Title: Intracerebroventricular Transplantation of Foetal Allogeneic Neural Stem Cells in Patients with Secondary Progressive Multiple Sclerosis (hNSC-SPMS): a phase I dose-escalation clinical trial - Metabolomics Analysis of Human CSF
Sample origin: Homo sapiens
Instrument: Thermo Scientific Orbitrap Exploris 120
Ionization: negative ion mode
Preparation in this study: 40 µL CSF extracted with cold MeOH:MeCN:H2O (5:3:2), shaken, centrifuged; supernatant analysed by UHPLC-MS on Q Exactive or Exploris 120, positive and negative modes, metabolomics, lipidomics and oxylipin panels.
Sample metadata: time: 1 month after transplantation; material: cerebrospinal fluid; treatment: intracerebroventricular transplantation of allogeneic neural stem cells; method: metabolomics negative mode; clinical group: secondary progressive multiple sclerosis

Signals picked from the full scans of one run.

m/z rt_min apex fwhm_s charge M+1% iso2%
442.993 0.75 9.4e5 7 - - -
668.977 0.75 9.2e5 6 - - -
700.954 0.75 9.2e5 4 - - -
575.997 0.75 6.9e5 7 1 22 -
182.013 0.75 6.6e5 5 - - -
504.971 0.75 6.2e5 6 2 42 -
142.996 0.75 4.7e5 8 - - -
524.996 0.75 4.6e5 7 - - -
696.932 0.75 4.4e5 7 - - -
614.958 0.75 4.4e5 4 - - -
700.926 0.75 4.0e5 5 - - -
803.960 0.75 4.0e5 4 - - -
659.925 0.75 4.0e5 5 - - -
794.938 0.75 3.8e5 5 - - -
806.918 0.75 3.8e5 5 - - -
548.929 0.75 3.8e5 4 - - -
635.991 0.75 3.5e5 5 - - -
693.440 0.75 3.3e5 3 2 113 -
607.472 0.75 3.3e5 6 - - -
577.921 0.75 3.0e5 2 - - -
679.920 0.75 2.9e5 5 - - -
712.963 0.75 2.9e5 6 - - -
676.964 0.75 2.8e5 5 - - -
669.479 0.75 2.7e5 6 - - -
820.917 0.75 2.7e5 6 - - -
652.439 0.75 2.7e5 6 2 128 -
749.945 0.75 2.7e5 7 - - -
642.912 0.75 2.5e5 6 - - -
908.860 0.75 2.4e5 5 - - -
854.910 0.75 2.4e5 4 - - -
702.971 0.75 2.4e5 6 - - -
924.892 0.75 1.9e5 5 - - -
326.966 0.75 1.9e5 4 - - -
462.116 0.75 1.9e5 5 - - -
596.937 0.75 1.8e5 4 - - -
639.915 0.75 1.8e5 4 - - -
517.453 0.75 1.8e5 6 - - -
823.932 0.75 1.8e5 2 - - -
428.977 0.75 1.8e5 4 - - -
842.888 0.75 1.7e5 6 - - -
597.945 0.75 1.7e5 4 - - -
659.952 0.75 1.2e6 6 1 14 -
733.940 0.75 9.2e5 6 - - -
590.968 0.75 7.1e5 8 - - -
884.956 0.75 7.0e5 6 1 31 -
536.948 0.75 6.1e5 6 - - -
510.025 0.75 5.9e5 7 - - -
164.978 0.75 5.8e5 6 - - -
708.940 0.75 5.5e5 1 - - -
620.968 0.75 5.2e5 4 - - -
827.923 0.75 5.0e5 3 - - -
647.944 0.75 4.7e5 5 - - -
892.886 0.75 4.2e5 5 1 45 -
546.474 0.75 4.0e5 5 2 45 -
673.950 0.75 3.9e5 7 - - -
736.924 0.75 3.7e5 2 - - -
767.934 0.75 3.6e5 3 - - -
538.965 0.75 3.6e5 6 - - -
777.897 0.75 3.3e5 3 - - -
672.971 0.75 3.3e5 6 - - -
750.980 0.75 3.1e5 4 - - -
729.975 0.75 3.0e5 5 - - -
611.437 0.75 3.0e5 5 - - -
734.442 0.75 3.0e5 3 - - -
845.968 0.75 2.6e5 6 - - -
386.943 0.75 2.6e5 6 - - -
742.458 0.75 2.5e5 5 - - -
818.899 0.75 2.2e5 5 - - -
721.918 0.75 2.1e5 3 - - -
860.937 0.75 2.0e5 6 - - -
580.468 0.75 1.9e5 3 - - -
388.984 0.75 1.7e5 4 - - -
704.919 0.76 1.2e6 6 1 39 19
720.950 0.76 9.6e5 6 - - -
721.959 0.76 8.6e5 6 - - -
810.883 0.76 6.4e5 6 - - -
569.934 0.76 6.3e5 6 1 55 -
553.988 0.76 5.1e5 6 - - -
688.973 0.76 5.1e5 6 - - -
908.917 0.76 4.6e5 6 - - -
798.903 0.76 3.9e5 5 1 45 -
660.454 0.76 3.4e5 5 2 48 -
369.980 0.76 3.4e5 5 - - -
682.974 0.76 3.2e5 5 - - -
869.929 0.76 2.3e5 5 - - -
297.047 0.76 1.8e5 4 - - -
694.447 0.76 1.7e5 2 - - -
557.953 0.76 1.2e6 6 - - -
577.950 0.76 1.0e6 5 1 13 -
622.916 0.76 9.0e5 6 - - -
606.942 0.76 5.3e5 6 - - -
728.880 0.76 4.2e5 6 - - -
644.929 0.76 3.9e5 5 - - -
716.900 0.76 3.3e5 6 - - -
619.453 0.76 3.3e5 5 2 55 -
578.451 0.76 3.2e5 4 2 42 -
847.920 0.76 3.1e5 5 - - -
475.950 0.76 2.7e5 6 1 44 -
497.963 0.76 2.5e5 5 - - -
755.953 0.76 2.4e5 3 - - -
671.905 0.76 2.2e5 5 - - -
888.922 0.76 2.1e5 4 - - -
621.470 0.76 1.9e5 5 - - -
606.998 0.76 1.6e5 1 - - -
615.908 0.76 1.6e5 4 - - -
147.959 0.76 1.3e5 2 - - -
654.893 0.76 1.3e5 2 - - -
632.949 0.77 4.7e5 7 - - -
839.904 0.77 3.9e5 5 1 36 -
685.931 0.77 3.8e5 6 - - -
851.884 0.77 2.9e5 5 - - -
802.897 0.77 2.2e5 6 - - -
818.927 0.77 2.2e5 6 - - -
695.894 0.77 1.9e5 3 - - -
615.459 0.77 1.2e5 3 - - -
182.989 0.77 7.2e5 11 - - -
741.956 0.77 4.7e5 5 - - -
528.932 0.77 3.4e5 6 - - -
177.040 0.77 1.5e5 3 - - -
396.972 0.78 1.2e6 8 1 10 -
826.914 0.78 6.2e5 6 - - -
630.932 0.78 5.8e5 6 2 50 -
745.920 0.78 5.1e5 6 - - -
247.985 0.78 4.6e5 8 - - -
623.923 0.78 2.8e5 6 - - -
816.445 0.78 2.5e5 4 - - -
802.926 0.78 1.8e5 3 - - -
470.988 0.78 1.6e5 7 - - -
900.930 0.78 1.6e5 3 - - -
871.882 0.78 1.5e5 4 - - -
227.101 0.78 5.1e5 4 - - -
667.939 0.78 4.2e5 6 - - -
573.956 0.78 3.8e5 6 - - -
601.911 0.78 3.3e5 4 - - -
722.461 0.78 3.0e5 6 - - -
517.957 0.78 2.7e5 6 - - -
880.906 0.78 2.6e5 5 - - -
754.438 0.78 2.3e5 3 - - -
814.905 0.78 2.1e5 5 - - -
690.903 0.78 1.8e5 4 - - -
850.876 0.78 1.7e5 6 - - -
832.896 0.78 1.5e5 2 - - -
680.917 0.78 1.5e5 2 - - -
844.877 0.78 1.4e5 3 - - -
551.953 0.78 1.1e5 2 - - -
565.969 0.78 1.3e6 6 - - -
647.972 0.78 1.0e6 6 - - -
610.935 0.78 7.1e5 6 1 64 -
594.990 0.78 5.6e5 4 - - -
662.909 0.78 4.6e5 7 - - -
579.966 0.78 4.4e5 6 - - -
533.986 0.78 3.9e5 7 - - -
724.916 0.78 3.9e5 5 - - -
565.940 0.78 2.8e5 5 - - -
778.935 0.78 2.6e5 6 - - -
638.919 0.78 2.4e5 5 - - -
705.421 0.78 2.2e5 6 - - -
717.908 0.78 1.9e5 5 - - -
828.425 0.78 1.7e5 1 - - -
554.490 0.78 1.6e5 2 - - -
332.003 0.78 1.4e5 2 - - -
648.445 0.78 1.3e5 2 - - -
668.441 0.78 1.3e5 2 - - -
545.973 0.79 1.3e6 6 - - -
586.974 0.79 1.3e6 6 - - -
786.922 0.79 1.2e6 6 - - -
618.951 0.79 1.2e6 5 - - -
868.925 0.79 8.5e5 6 - - -
485.003 0.79 8.1e5 8 1 16 -
681.963 0.79 6.2e5 6 - - -
774.942 0.79 6.1e5 5 1 39 -
599.961 0.79 6.0e5 6 - - -
950.928 0.79 5.5e5 2 - - -
815.943 0.79 5.5e5 3 - - -
589.930 0.79 4.9e5 6 2 39 -
709.979 0.79 4.6e5 3 - - -
658.000 0.79 3.7e5 8 - - -
757.901 0.79 3.7e5 4 - - -
585.936 0.79 3.5e5 5 1 43 -
648.474 0.79 3.5e5 5 - - -
726.932 0.79 3.3e5 6 - - -
628.478 0.79 3.3e5 6 - - -
729.947 0.79 3.1e5 5 - - -
835.939 0.79 3.0e5 6 - - -
856.945 0.79 3.0e5 6 - - -
884.899 0.79 2.8e5 6 - - -
734.947 0.79 2.8e5 4 - - -
782.957 0.79 2.7e5 2 - - -
909.925 0.79 2.4e5 6 - - -
775.443 0.79 2.4e5 6 2 98 -
921.907 0.79 2.4e5 5 - - -
689.475 0.79 2.3e5 2 - - -
696.960 0.79 2.2e5 2 - - -
782.929 0.79 2.1e5 2 - - -
897.945 0.79 2.1e5 1 - - -
933.887 0.79 1.9e5 3 - - -
717.965 0.79 1.8e5 3 - - -
763.462 0.79 1.7e5 2 - - -
826.858 0.79 1.7e5 2 - - -
900.901 0.79 1.7e5 2 - - -
